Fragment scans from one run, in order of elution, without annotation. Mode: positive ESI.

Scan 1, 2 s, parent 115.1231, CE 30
59.455 [661];
59.864 [734];
65.151 [801];
115.123 [999]

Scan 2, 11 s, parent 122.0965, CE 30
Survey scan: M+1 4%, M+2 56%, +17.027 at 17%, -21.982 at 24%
66.048 [7];
122.097 [999]

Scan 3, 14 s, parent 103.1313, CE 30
59.069 [32];
75.100 [110];
81.044 [25];
103.131 [999]

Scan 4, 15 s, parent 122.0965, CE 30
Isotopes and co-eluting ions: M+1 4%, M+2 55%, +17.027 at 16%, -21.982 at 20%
79.054 [13];
122.097 [999]

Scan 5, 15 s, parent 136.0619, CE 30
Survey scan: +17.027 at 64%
64.083 [29];
136.062 [999]

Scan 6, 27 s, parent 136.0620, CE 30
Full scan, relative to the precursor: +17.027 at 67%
130.134 [34];
136.062 [999]

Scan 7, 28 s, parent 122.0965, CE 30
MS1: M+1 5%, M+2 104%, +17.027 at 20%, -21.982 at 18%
79.054 [12];
122.097 [999]

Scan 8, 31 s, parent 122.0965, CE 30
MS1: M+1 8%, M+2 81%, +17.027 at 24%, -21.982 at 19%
71.996 [7];
122.097 [999]

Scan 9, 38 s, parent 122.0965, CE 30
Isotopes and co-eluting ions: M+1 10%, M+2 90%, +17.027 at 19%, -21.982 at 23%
81.069 [12];
122.097 [999]

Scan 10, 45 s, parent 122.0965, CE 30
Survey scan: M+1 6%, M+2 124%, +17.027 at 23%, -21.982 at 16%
122.072 [12];
122.097 [999]

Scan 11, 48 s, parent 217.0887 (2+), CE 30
53.039 [112];
54.042 [48];
57.070 [109];
95.049 [165];
96.053 [247];
105.045 [48];
106.048 [136];
142.996 [721];
143.999 [999];
160.022 [492];
161.026 [706];
217.090 [138];
218.924 [46]

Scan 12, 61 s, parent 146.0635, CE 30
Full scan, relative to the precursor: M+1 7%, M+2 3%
55.055 [502];
61.011 [434];
64.912 [89];
65.006 [96];
74.937 [86];
76.909 [94];
81.033 [119];
82.065 [205];
87.026 [185];
98.060 [319];
101.042 [209];
121.966 [117];
122.970 [107];
146.062 [999]

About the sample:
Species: Arabidopsis thaliana
Mass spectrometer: Thermo Q Exactive HF hybrid Orbitrap
Material: plant tissue
Method: HILIC amide, positive mode
Title: Arabidopsis Nit1 knockout metabolomics
